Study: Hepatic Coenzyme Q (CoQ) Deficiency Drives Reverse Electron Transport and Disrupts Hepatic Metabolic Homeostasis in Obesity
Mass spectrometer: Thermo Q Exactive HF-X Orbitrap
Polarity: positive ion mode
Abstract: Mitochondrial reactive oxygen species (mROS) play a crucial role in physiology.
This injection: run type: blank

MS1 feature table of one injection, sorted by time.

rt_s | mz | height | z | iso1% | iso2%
298 | 250.949 | 3.9e4 | - | - | -
298 | 414.270 | 1.5e4 | - | - | -
298 | 239.978 | 1.4e4 | - | - | -
298 | 229.236 | 1.3e4 | - | - | -
298 | 359.372 | 1.3e4 | - | - | -
298 | 318.948 | 1.3e4 | - | - | -
299 | 217.048 | 1.6e4 | - | - | -
299 | 444.910 | 1.2e4 | - | - | -
299 | 81.046 | 1.2e4 | - | - | -
301 | 351.002 | 3.9e4 | - | - | -
301 | 194.079 | 1.6e4 | - | - | -
301 | 288.290 | 1.5e4 | - | - | -
301 | 326.844 | 1.2e4 | - | - | -
301 | 427.992 | 1.2e4 | - | - | -
301 | 377.849 | 1.2e4 | - | - | -
302 | 544.963 | 2.8e4 | - | - | -
302 | 284.973 | 2.1e4 | - | - | -
302 | 210.957 | 2.0e4 | - | - | -
302 | 468.977 | 1.8e4 | - | - | -
302 | 328.931 | 1.5e4 | - | - | -
302 | 146.019 | 1.4e4 | - | - | -
302 | 106.997 | 1.3e4 | - | - | -
302 | 161.968 | 1.2e4 | - | - | -
302 | 301.200 | 9.7e3 | - | - | -
303 | 316.963 | 1.8e4 | - | - | -
303 | 227.036 | 1.5e4 | - | - | -
303 | 278.938 | 1.4e4 | - | - | -
303 | 362.907 | 1.3e4 | - | - | -
303 | 182.166 | 1.3e4 | - | - | -
303 | 299.183 | 1.2e4 | - | - | -
303 | 83.086 | 1.1e4 | - | - | -
305 | 126.022 | 2.8e4 | - | - | -
305 | 219.186 | 1.8e4 | - | - | -
305 | 218.896 | 1.1e4 | - | - | -
306 | 206.118 | 1.6e4 | - | - | -
306 | 233.202 | 1.5e4 | - | - | -
306 | 160.009 | 1.1e4 | - | - | -
306 | 272.186 | 1.1e4 | - | - | -
307 | 399.347 | 1.7e4 | - | - | -
307 | 92.038 | 1.6e4 | - | - | -
307 | 425.288 | 1.2e4 | - | - | -
309 | 450.949 | 2.7e4 | - | - | -
309 | 153.139 | 9.8e3 | - | - | -
310 | 188.176 | 2.6e4 | - | - | -
310 | 496.935 | 2.4e4 | - | - | -
310 | 360.959 | 2.1e4 | - | - | -
310 | 340.941 | 1.9e4 | - | - | -
310 | 118.066 | 1.7e4 | - | - | -
310 | 187.957 | 1.6e4 | - | - | -
310 | 227.176 | 1.5e4 | - | - | -
310 | 240.016 | 1.5e4 | - | - | -
310 | 238.937 | 1.1e4 | - | - | -
312 | 409.184 | 4.0e4 | - | - | -
312 | 341.229 | 3.3e4 | - | - | -
312 | 520.334 | 3.2e4 | - | - | -
312 | 217.046 | 2.9e4 | - | - | -
312 | 285.180 | 2.8e4 | - | - | -
312 | 264.986 | 2.7e4 | - | - | -
312 | 141.984 | 2.7e4 | - | - | -
312 | 422.944 | 2.2e4 | - | - | -
312 | 265.116 | 2.2e4 | - | - | -
312 | 80.989 | 2.1e4 | - | - | -
312 | 282.950 | 2.0e4 | - | - | -
312 | 216.950 | 1.8e4 | - | - | -
312 | 239.082 | 1.7e4 | - | - | -
312 | 363.956 | 1.6e4 | - | - | -
312 | 160.017 | 1.4e4 | - | - | -
312 | 196.953 | 1.3e4 | - | - | -
312 | 236.897 | 1.2e4 | - | - | -
313 | 299.971 | 3.9e4 | - | - | -
313 | 420.949 | 2.8e4 | - | - | -
313 | 147.992 | 2.6e4 | - | - | -
313 | 481.263 | 2.2e4 | - | - | -
313 | 239.978 | 1.9e4 | - | - | -
313 | 303.970 | 1.8e4 | - | - | -
313 | 282.975 | 1.7e4 | - | - | -
313 | 402.883 | 1.7e4 | - | - | -
313 | 422.862 | 1.7e4 | - | - | -
314 | 356.979 | 4.1e4 | - | - | -
314 | 460.964 | 3.7e4 | - | - | -
314 | 257.977 | 3.7e4 | - | - | -
314 | 235.077 | 2.6e4 | - | - | -
314 | 196.918 | 2.4e4 | - | - | -
314 | 120.967 | 2.3e4 | - | - | -
314 | 187.945 | 2.3e4 | - | - | -
314 | 301.984 | 1.9e4 | - | - | -
314 | 366.161 | 1.9e4 | - | - | -
314 | 239.217 | 1.7e4 | - | - | -
314 | 101.116 | 1.7e4 | - | - | -
314 | 154.978 | 1.5e4 | - | - | -
314 | 161.968 | 1.5e4 | - | - | -
314 | 94.066 | 1.3e4 | - | - | -
315 | 182.026 | 3.1e4 | - | - | -
315 | 374.939 | 3.0e4 | - | - | -
315 | 538.946 | 2.9e4 | - | - | -
315 | 256.942 | 2.9e4 | - | - | -
315 | 279.942 | 2.9e4 | - | - | -
315 | 180.150 | 2.6e4 | - | - | -
315 | 261.208 | 2.3e4 | - | - | -
315 | 262.192 | 1.9e4 | - | - | -
